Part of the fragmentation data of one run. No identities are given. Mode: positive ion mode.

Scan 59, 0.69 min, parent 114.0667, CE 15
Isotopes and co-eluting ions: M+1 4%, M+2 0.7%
114.067: 100 | 112.071: 2 | 111.075: 2 | 110.133: 3 | 109.941: 3 | 109.096: 5 | 108.118: 3 | 107.052: 7 | 106.968: 7 | 105.913: 2 | 105.039: 7 | 104.960: 2 | 104.883: 3 | 104.018: 5 | 103.073: 2 | 102.938: 3 | 102.861: 2 | 101.970: 7 | 101.052: 3 | 101.044: 2 | 101.001: 3

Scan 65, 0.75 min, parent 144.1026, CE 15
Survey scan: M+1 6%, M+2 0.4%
144.103: 100 | 102.056: 3

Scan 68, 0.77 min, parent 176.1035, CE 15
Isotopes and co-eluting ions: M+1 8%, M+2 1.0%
164.067: 41 | 163.133: 35 | 161.070: 76 | 160.044: 51 | 151.055: 61 | 150.052: 51 | 148.077: 41 | 138.067: 100 | 136.038: 47 | 134.093: 29 | 134.060: 88 | 132.045: 59 | 130.097: 67 | 121.091: 51 | 118.068: 39 | 118.027: 51 | 117.062: 27 | 113.022: 29 | 101.083: 35

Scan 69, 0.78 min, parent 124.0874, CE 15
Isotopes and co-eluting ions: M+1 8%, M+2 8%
111.030: 60 | 109.056: 22 | 109.052: 93 | 109.041: 100 | 108.042: 41

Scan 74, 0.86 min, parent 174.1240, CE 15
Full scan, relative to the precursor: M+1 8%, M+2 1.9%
159.066: 30 | 159.031: 58 | 132.044: 100 | 129.070: 38 | 120.081: 68 | 119.053: 92 | 118.063: 46 | 104.049: 28

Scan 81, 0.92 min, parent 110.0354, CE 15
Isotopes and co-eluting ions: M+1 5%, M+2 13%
110.060: 100

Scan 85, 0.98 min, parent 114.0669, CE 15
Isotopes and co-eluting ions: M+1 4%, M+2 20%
114.128: 100

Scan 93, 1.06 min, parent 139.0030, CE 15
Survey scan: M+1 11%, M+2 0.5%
125.005: 52 | 113.287: 100 | 100.956: 77

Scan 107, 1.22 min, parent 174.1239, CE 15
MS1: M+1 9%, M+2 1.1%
174.126: 100 | 174.121: 22 | 164.053: 21 | 163.067: 31 | 161.035: 20 | 160.047: 18 | 156.114: 18 | 149.076: 28 | 147.182: 27 | 147.063: 24 | 146.098: 21 | 145.085: 21 | 141.130: 24 | 136.932: 26 | 131.065: 39 | 131.052: 37 | 130.098: 32 | 130.065: 40 | 130.061: 28 | 121.149: 18 | 119.035: 20 | 116.978: 36 | 106.068: 27 | 105.908: 18 | 104.070: 23 | 103.094: 32 | 103.025: 26 | 103.005: 43

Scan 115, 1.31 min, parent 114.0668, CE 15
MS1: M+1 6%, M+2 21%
114.053: 100

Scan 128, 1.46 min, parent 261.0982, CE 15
243.044: 13 | 228.979: 6 | 228.128: 10 | 227.888: 10 | 219.138: 9 | 217.060: 8 | 203.086: 6 | 202.020: 7 | 200.923: 9 | 198.108: 15 | 198.080: 9 | 189.056: 6 | 184.096: 23 | 167.039: 6 | 164.073: 6 | 149.077: 7 | 148.040: 15 | 147.079: 9 | 143.000: 7 | 141.025: 7 | 140.924: 8 | 137.076: 12 | 136.934: 7 | 136.079: 12 | 134.062: 20 | 132.048: 6 | 130.066: 11 | 124.025: 11 | 118.941: 12 | 116.017: 10 | 114.068: 100 | 114.063: 18 | 113.941: 6 | 113.058: 7 | 100.048: 9 | 100.037: 7

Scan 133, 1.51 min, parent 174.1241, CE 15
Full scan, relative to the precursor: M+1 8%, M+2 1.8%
174.124: 74 | 160.085: 42 | 159.067: 34 | 157.076: 28 | 157.040: 44 | 154.981: 39 | 148.115: 30 | 143.853: 58 | 133.052: 34 | 132.083: 36 | 132.057: 30 | 132.046: 100 | 131.127: 54 | 130.068: 28 | 130.063: 46 | 129.915: 74 | 125.071: 34 | 119.046: 38 | 115.055: 54 | 103.054: 46 | 101.038: 60

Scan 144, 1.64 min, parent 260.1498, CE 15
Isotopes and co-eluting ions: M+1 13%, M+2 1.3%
260.151: 98 | 246.097: 39 | 224.038: 44 | 222.173: 56 | 216.101: 98 | 205.005: 46 | 202.094: 36 | 199.062: 43 | 197.927: 48 | 187.011: 43 | 181.047: 49 | 175.055: 48 | 174.060: 41 | 173.039: 66 | 172.078: 49 | 171.091: 39 | 158.989: 64 | 157.047: 51 | 154.068: 43 | 154.020: 48 | 150.059: 57 | 147.046: 41 | 146.058: 38 | 144.100: 89 | 144.020: 38 | 141.004: 67 | 140.018: 39 | 138.041: 87 | 136.104: 43 | 136.077: 69 | 135.043: 62 | 135.033: 100 | 134.061: 67 | 130.085: 44 | 128.017: 34 | 110.072: 43

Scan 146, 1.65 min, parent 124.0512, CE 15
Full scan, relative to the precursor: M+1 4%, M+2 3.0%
123.072: 100

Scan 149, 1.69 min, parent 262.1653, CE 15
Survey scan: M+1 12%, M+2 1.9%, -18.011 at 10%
262.166: 100 | 247.929: 5 | 247.092: 3 | 231.987: 4 | 228.175: 3 | 224.121: 3 | 222.947: 3 | 215.935: 4 | 215.130: 3 | 204.091: 4 | 185.084: 4 | 185.074: 3 | 185.016: 3 | 176.073: 3 | 175.117: 3 | 172.076: 5 | 171.090: 5 | 170.203: 3 | 161.060: 3 | 158.062: 4 | 158.057: 4 | 153.195: 4 | 146.111: 3 | 146.061: 4 | 145.106: 4 | 145.049: 12 | 144.102: 28 | 144.010: 3 | 134.061: 4 | 133.079: 3 | 130.171: 3 | 121.066: 5 | 117.070: 3 | 114.067: 3 | 110.943: 3 | 106.989: 3

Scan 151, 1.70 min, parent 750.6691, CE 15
750.673: 100 | 744.667: 12 | 740.308: 7 | 713.667: 15 | 704.857: 9 | 686.321: 17 | 682.647: 7 | 665.334: 9 | 648.786: 8 | 613.955: 9 | 593.204: 7 | 589.441: 10 | 577.769: 17 | 563.274: 13 | 545.446: 9 | 517.277: 7 | 480.179: 8 | 444.034: 9 | 442.206: 7 | 436.221: 14 | 401.190: 13 | 373.365: 7 | 333.020: 8 | 331.963: 13 | 324.098: 8 | 307.066: 9 | 303.082: 9 | 296.047: 7 | 288.041: 8 | 278.120: 9 | 276.074: 14 | 249.011: 7 | 226.156: 8 | 190.092: 7 | 143.083: 7 | 138.056: 12

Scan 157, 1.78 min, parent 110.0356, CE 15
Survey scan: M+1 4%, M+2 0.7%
110.057: 100

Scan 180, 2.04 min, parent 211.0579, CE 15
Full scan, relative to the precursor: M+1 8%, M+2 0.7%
211.060: 100 | 211.054: 31 | 185.102: 32 | 184.991: 37 | 183.084: 36 | 182.116: 28 | 182.059: 45 | 178.082: 34 | 169.133: 29 | 167.082: 31 | 167.073: 36 | 166.106: 46 | 166.091: 43 | 165.075: 29 | 164.107: 80 | 154.063: 58 | 154.041: 42 | 153.078: 45 | 153.027: 36 | 152.104: 32 | 151.020: 30 | 148.096: 54 | 148.077: 42 | 144.044: 36 | 141.053: 57 | 137.111: 43 | 130.051: 30 | 129.074: 80 | 125.072: 29 | 125.018: 48 | 122.087: 37 | 113.037: 36 | 109.066: 30 | 108.076: 34 | 106.065: 56 | 102.039: 29

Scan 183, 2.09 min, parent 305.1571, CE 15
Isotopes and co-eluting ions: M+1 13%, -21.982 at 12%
250.143: 51 | 246.045: 50 | 241.101: 61 | 234.015: 54 | 226.086: 50 | 226.054: 48 | 217.101: 49 | 216.142: 43 | 207.129: 41 | 203.041: 48 | 202.015: 41 | 191.071: 52 | 188.105: 57 | 187.130: 83 | 184.103: 42 | 183.114: 71 | 174.091: 54 | 171.094: 52 | 169.106: 43 | 165.114: 59 | 164.176: 45 | 159.094: 71 | 158.059: 42 | 151.076: 53 | 149.023: 44 | 146.060: 80 | 146.056: 51 | 140.050: 54 | 137.024: 42 | 136.088: 41 | 134.099: 61 | 132.044: 64 | 126.039: 88 | 117.067: 60 | 115.057: 60 | 105.072: 100

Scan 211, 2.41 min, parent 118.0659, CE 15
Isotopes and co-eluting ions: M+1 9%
118.067: 100 | 103.056: 21

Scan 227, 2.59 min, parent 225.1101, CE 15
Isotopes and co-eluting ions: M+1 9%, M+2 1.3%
225.110: 100 | 219.057: 24 | 218.958: 35 | 212.090: 29 | 206.020: 24 | 187.954: 52 | 182.104: 35 | 182.098: 25 | 181.136: 28 | 179.119: 43 | 173.224: 82 | 172.041: 38 | 171.114: 26 | 168.080: 80 | 167.081: 30 | 165.996: 29 | 163.043: 39 | 156.070: 23 | 154.124: 23 | 151.122: 44 | 150.058: 33 | 149.111: 26 | 149.061: 31 | 147.116: 32 | 147.068: 44 | 138.092: 32 | 137.108: 23 | 136.075: 85 | 131.086: 50 | 129.070: 29 | 126.032: 29 | 122.097: 23 | 116.074: 33 | 114.058: 27 | 109.056: 28 | 101.881: 28

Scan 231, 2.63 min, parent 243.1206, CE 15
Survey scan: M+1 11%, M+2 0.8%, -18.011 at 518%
200.072: 3 | 194.052: 3 | 167.075: 9 | 163.072: 4 | 163.006: 7 | 155.073: 3 | 154.068: 3 | 148.987: 5 | 147.983: 22 | 147.077: 6 | 142.074: 4 | 135.982: 5 | 131.054: 6 | 130.051: 100 | 116.107: 16

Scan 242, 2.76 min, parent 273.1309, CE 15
273.130: 100 | 270.042: 33 | 257.052: 52 | 256.135: 44 | 248.040: 61 | 242.057: 29 | 229.136: 30 | 217.019: 37 | 212.111: 43 | 211.125: 31 | 211.064: 29 | 200.054: 31 | 191.040: 37 | 188.068: 36 | 187.036: 44 | 180.010: 42 | 179.084: 37 | 177.095: 29 | 173.061: 61 | 162.093: 45 | 155.058: 38 | 152.063: 36 | 148.988: 58 | 147.115: 64 | 145.077: 43 | 145.067: 48 | 144.081: 43 | 138.975: 29 | 133.100: 47 | 129.072: 81 | 126.949: 44 | 122.061: 53 | 110.095: 44 | 107.046: 45 | 105.072: 34 | 102.047: 56

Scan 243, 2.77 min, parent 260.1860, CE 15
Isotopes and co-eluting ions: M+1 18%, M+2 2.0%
260.189: 40 | 247.060: 28 | 241.082: 28 | 220.090: 22 | 217.123: 100 | 200.112: 20 | 199.113: 84 | 191.070: 38 | 188.104: 28 | 188.069: 25 | 187.152: 22 | 187.076: 25 | 184.153: 20 | 179.989: 20 | 169.099: 21 | 168.980: 20 | 161.056: 21 | 158.098: 33 | 158.071: 21 | 157.083: 48 | 153.071: 20 | 149.963: 25 | 144.105: 22 | 144.047: 50 | 143.073: 21 | 142.079: 20 | 141.072: 50 | 139.056: 28 | 135.080: 40 | 131.052: 22 | 129.072: 50 | 127.057: 28 | 127.053: 19 | 123.117: 22 | 119.052: 20 | 106.042: 24

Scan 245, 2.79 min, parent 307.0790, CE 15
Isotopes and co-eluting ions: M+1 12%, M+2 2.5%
284.353: 5 | 284.223: 5 | 255.821: 5 | 253.789: 5 | 242.960: 4 | 229.230: 4 | 226.967: 12 | 219.059: 4 | 214.968: 4 | 210.030: 5 | 198.092: 6 | 191.005: 5 | 181.019: 6 | 174.073: 4 | 170.026: 4 | 167.016: 7 | 165.994: 12 | 165.021: 6 | 164.012: 10 | 163.007: 54 | 156.082: 5 | 150.093: 5 | 147.984: 100 | 147.012: 26 | 145.064: 6 | 141.980: 5 | 141.823: 6 | 120.971: 4 | 120.964: 5 | 114.973: 5 | 113.980: 5 | 113.115: 5 | 111.947: 5 | 110.070: 6 | 103.925: 6 | 102.997: 4

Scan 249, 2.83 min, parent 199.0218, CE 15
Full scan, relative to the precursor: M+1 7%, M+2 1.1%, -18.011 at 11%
183.115: 36 | 181.101: 22 | 170.072: 44 | 169.076: 42 | 168.055: 26 | 165.067: 37 | 164.017: 42 | 161.094: 29 | 160.052: 26 | 159.118: 19 | 158.084: 25 | 157.101: 92 | 155.088: 19 | 154.035: 22 | 147.043: 21 | 145.065: 22 | 144.094: 48 | 142.081: 32 | 134.019: 25 | 131.997: 44 | 131.050: 36 | 129.072: 100 | 128.062: 49 | 127.050: 27 | 125.005: 21 | 123.036: 19 | 121.031: 41 | 118.067: 42 | 117.058: 26 | 115.057: 41 | 115.053: 57 | 107.084: 33 | 105.072: 25 | 103.054: 23

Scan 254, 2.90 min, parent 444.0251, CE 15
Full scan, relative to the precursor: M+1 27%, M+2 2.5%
440.248: 21 | 421.288: 17 | 337.101: 14 | 312.177: 15 | 269.137: 45 | 268.206: 18 | 268.199: 34 | 268.156: 14 | 267.155: 19 | 257.066: 12 | 250.193: 100 | 250.188: 35 | 249.979: 15 | 248.958: 12 | 241.086: 18 | 235.176: 14 | 232.085: 22 | 231.101: 15 | 228.177: 21 | 226.044: 12 | 223.008: 13 | 222.083: 12 | 221.183: 21 | 219.012: 16 | 218.092: 15 | 208.066: 13 | 197.106: 14 | 172.975: 15 | 165.020: 13 | 162.065: 18 | 149.978: 23 | 147.115: 20 | 146.061: 28 | 142.093: 13 | 133.020: 13 | 125.072: 37

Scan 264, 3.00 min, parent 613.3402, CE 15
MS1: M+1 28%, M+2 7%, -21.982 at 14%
613.340: 100

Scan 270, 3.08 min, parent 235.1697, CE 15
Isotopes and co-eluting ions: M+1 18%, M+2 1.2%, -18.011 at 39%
235.172: 70 | 206.871: 39 | 196.007: 48 | 195.080: 53 | 192.188: 43 | 191.116: 71 | 190.092: 59 | 189.125: 77 | 189.090: 51 | 189.003: 42 | 179.102: 70 | 177.123: 70 | 176.151: 37 | 175.114: 49 | 175.077: 42 | 171.116: 46 | 165.057: 45 | 164.148: 46 | 161.089: 46 | 161.060: 99 | 159.047: 37 | 153.913: 42 | 151.085: 62 | 151.004: 49 | 147.082: 54 | 136.078: 36 | 135.083: 53 | 133.912: 91 | 133.103: 51 | 133.009: 48 | 132.905: 100 | 124.994: 39 | 119.086: 97 | 115.056: 49 | 107.088: 68 | 106.065: 63

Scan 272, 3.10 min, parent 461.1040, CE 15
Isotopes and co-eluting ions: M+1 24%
446.324: 15 | 443.771: 6 | 377.152: 7 | 347.793: 7 | 329.094: 8 | 328.753: 9 | 328.213: 8 | 303.135: 9 | 298.080: 11 | 290.108: 7 | 288.132: 25 | 287.128: 100 | 287.088: 12 | 287.078: 9 | 285.073: 31 | 273.956: 7 | 273.089: 7 | 253.972: 7 | 246.042: 6 | 213.074: 6 | 212.115: 7 | 202.087: 7 | 201.109: 7 | 198.092: 9 | 195.069: 7 | 194.074: 6 | 193.927: 7 | 193.084: 9 | 177.080: 8 | 177.053: 7 | 152.061: 6 | 150.015: 8 | 149.935: 8 | 149.059: 7 | 148.110: 6 | 110.057: 9

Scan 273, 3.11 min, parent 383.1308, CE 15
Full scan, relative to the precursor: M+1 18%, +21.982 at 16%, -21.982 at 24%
370.100: 36 | 367.134: 43 | 323.107: 32 | 318.151: 45 | 293.124: 53 | 290.149: 40 | 251.145: 55 | 247.099: 47 | 239.950: 55 | 223.767: 36 | 223.010: 47 | 211.066: 58 | 209.137: 40 | 209.112: 40 | 209.081: 45 | 207.998: 48 | 207.097: 100 | 203.070: 71 | 198.046: 49 | 196.144: 40 | 192.066: 34 | 191.070: 35 | 189.090: 42 | 183.034: 32 | 155.942: 44 | 148.000: 32 | 147.081: 56 | 138.054: 70 | 135.981: 40 | 135.099: 40 | 131.995: 39 | 123.117: 32 | 118.065: 75 | 108.081: 48 | 105.016: 52 | 101.903: 34

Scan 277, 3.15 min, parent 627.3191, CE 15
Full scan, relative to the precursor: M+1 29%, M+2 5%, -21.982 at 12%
627.316: 100 | 605.992: 27 | 570.317: 13 | 569.325: 10 | 569.307: 31 | 511.824: 7 | 501.830: 53 | 499.353: 9 | 483.910: 7 | 477.180: 7 | 456.238: 9 | 451.179: 8 | 437.111: 7 | 412.274: 8 | 389.099: 10 | 380.081: 8 | 356.016: 10 | 338.026: 8 | 331.138: 11 | 330.091: 8 | 319.174: 8 | 317.214: 9 | 276.160: 11 | 275.150: 19 | 274.144: 21 | 271.086: 7 | 261.328: 7 | 191.061: 8 | 190.060: 16 | 189.057: 11 | 171.843: 13 | 170.989: 14 | 169.020: 8 | 166.083: 7 | 159.092: 11 | 113.078: 9

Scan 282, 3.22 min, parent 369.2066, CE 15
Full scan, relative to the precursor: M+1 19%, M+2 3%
369.208: 100 | 356.162: 3 | 351.139: 2 | 350.202: 2 | 310.085: 3 | 298.115: 2 | 291.195: 10 | 289.215: 6 | 285.082: 2 | 269.103: 3 | 267.005: 2 | 262.227: 3 | 254.083: 6 | 248.176: 8 | 237.110: 2 | 229.054: 5 | 206.050: 4 | 205.014: 2 | 204.034: 3 | 200.131: 4 | 196.132: 2 | 196.101: 2 | 193.087: 3 | 190.978: 3 | 184.989: 3 | 181.054: 4 | 176.129: 3 | 164.999: 2 | 163.078: 3 | 161.062: 2 | 150.094: 4 | 149.062: 6 | 126.003: 2 | 125.046: 2 | 123.045: 2 | 107.048: 4

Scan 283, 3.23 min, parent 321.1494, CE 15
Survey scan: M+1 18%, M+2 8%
321.150: 100 | 317.129: 12 | 287.041: 16 | 275.137: 17 | 258.161: 27 | 251.890: 11 | 251.183: 10 | 243.129: 13 | 243.034: 11 | 239.040: 16 | 228.159: 10 | 227.063: 12 | 226.102: 12 | 221.088: 17 | 215.083: 12 | 212.768: 14 | 203.035: 11 | 200.961: 13 | 200.103: 16 | 200.090: 11 | 194.973: 11 | 180.022: 11 | 175.077: 13 | 171.946: 10 | 171.067: 10 | 157.000: 12 | 145.045: 15 | 144.998: 14 | 137.062: 16 | 131.087: 26 | 130.076: 12 | 130.066: 13 | 128.051: 16 | 119.050: 10 | 107.050: 12 | 104.064: 12

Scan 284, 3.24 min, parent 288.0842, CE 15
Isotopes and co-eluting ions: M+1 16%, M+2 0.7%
254.131: 42 | 252.013: 34 | 251.090: 34 | 250.903: 34 | 241.097: 51 | 232.070: 39 | 229.051: 35 | 216.104: 38 | 214.056: 36 | 205.014: 35 | 191.066: 55 | 189.125: 43 | 186.107: 43 | 179.087: 55 | 174.981: 34 | 171.988: 53 | 170.062: 45 | 169.058: 34 | 168.014: 34 | 166.058: 36 | 158.029: 35 | 154.124: 56 | 154.020: 44 | 149.908: 34 | 147.046: 100 | 146.061: 35 | 136.028: 48 | 134.981: 47 | 133.029: 43 | 132.054: 45 | 131.019: 38 | 119.044: 36 | 115.054: 58 | 107.086: 35 | 107.048: 36 | 105.069: 52

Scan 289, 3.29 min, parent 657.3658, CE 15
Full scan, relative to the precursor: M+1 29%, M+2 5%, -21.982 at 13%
657.365: 100 | 649.333: 1 | 649.008: 1 | 633.591: 1 | 631.782: 1 | 623.296: 1 | 615.521: 1 | 594.358: 1 | 593.607: 1 | 542.954: 1 | 535.549: 1 | 495.885: 1 | 489.137: 1 | 483.230: 1 | 459.245: 1 | 455.184: 1 | 451.723: 1 | 437.185: 1 | 417.188: 1 | 415.466: 1 | 412.941: 1 | 403.122: 1 | 379.078: 1 | 342.021: 1 | 335.200: 1 | 311.088: 1 | 303.086: 1 | 301.079: 1 | 267.091: 2 | 200.072: 1 | 184.155: 1 | 182.086: 1 | 177.056: 1 | 166.086: 1 | 148.927: 1 | 138.055: 1

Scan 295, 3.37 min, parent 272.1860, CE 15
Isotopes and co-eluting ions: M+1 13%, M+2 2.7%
238.179: 19 | 232.812: 22 | 231.023: 18 | 229.090: 23 | 213.053: 19 | 209.991: 18 | 201.069: 28 | 192.994: 18 | 191.987: 38 | 191.038: 22 | 189.074: 23 | 185.055: 23 | 184.132: 26 | 176.967: 100 | 176.962: 59 | 174.931: 23 | 173.081: 35 | 168.012: 18 | 167.975: 19 | 167.070: 19 | 167.047: 26 | 152.064: 18 | 151.058: 29 | 150.915: 20 | 149.964: 80 | 143.084: 19 | 139.978: 23 | 139.055: 23 | 137.965: 18 | 135.081: 55 | 128.979: 19 | 128.062: 23 | 120.974: 35 | 117.002: 23 | 113.973: 19 | 110.095: 19

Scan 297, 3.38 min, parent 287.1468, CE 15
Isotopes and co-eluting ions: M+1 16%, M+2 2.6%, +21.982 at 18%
287.145: 100 | 265.094: 43 | 229.094: 65 | 227.070: 23 | 225.072: 17 | 224.000: 19 | 223.001: 29 | 217.994: 22 | 216.134: 34 | 215.127: 91 | 211.075: 18 | 209.873: 30 | 207.070: 18 | 203.004: 17 | 201.099: 50 | 201.094: 49 | 197.108: 20 | 189.010: 41 | 186.086: 25 | 184.993: 32 | 184.075: 27 | 175.997: 22 | 172.989: 19 | 165.992: 22 | 163.915: 34 | 160.986: 20 | 154.064: 30 | 153.059: 19 | 152.986: 33 | 137.961: 32 | 135.102: 30 | 131.070: 21 | 131.052: 17 | 130.064: 36 | 105.071: 26 | 103.056: 26

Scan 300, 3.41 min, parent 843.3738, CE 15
843.376: 100 | 841.052: 4 | 840.121: 5 | 839.879: 7 | 837.113: 4 | 836.632: 6 | 836.465: 4 | 835.128: 4 | 834.613: 5 | 834.074: 4 | 833.377: 4 | 833.114: 4 | 832.871: 5 | 832.365: 7 | 821.618: 5 | 811.371: 6 | 810.849: 4 | 807.051: 3 | 804.337: 3 | 801.689: 4 | 787.852: 7 | 787.726: 4 | 783.100: 5 | 772.839: 4 | 771.696: 4 | 765.573: 5 | 753.988: 7 | 743.839: 4 | 731.072: 6 | 721.309: 5 | 704.066: 4 | 653.950: 6 | 377.324: 3 | 159.091: 5 | 120.079: 5 | 112.087: 4

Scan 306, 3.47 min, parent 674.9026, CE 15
674.907: 100 | 672.296: 63 | 669.109: 30 | 666.501: 55 | 666.105: 37 | 662.883: 63 | 656.283: 26 | 655.292: 25 | 652.696: 43 | 646.284: 29 | 645.207: 39 | 643.275: 29 | 626.935: 28 | 622.717: 26 | 568.009: 22 | 563.277: 22 | 553.260: 33 | 509.936: 24 | 500.011: 26 | 491.770: 35 | 483.721: 22 | 475.074: 23 | 474.988: 27 | 405.194: 25 | 396.695: 33 | 391.382: 22 | 376.203: 23 | 363.028: 24 | 315.681: 27 | 310.192: 23 | 309.127: 37 | 222.049: 28 | 199.076: 23 | 159.091: 57 | 136.074: 33 | 132.082: 35

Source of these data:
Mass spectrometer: Waters SYNAPT G2-S
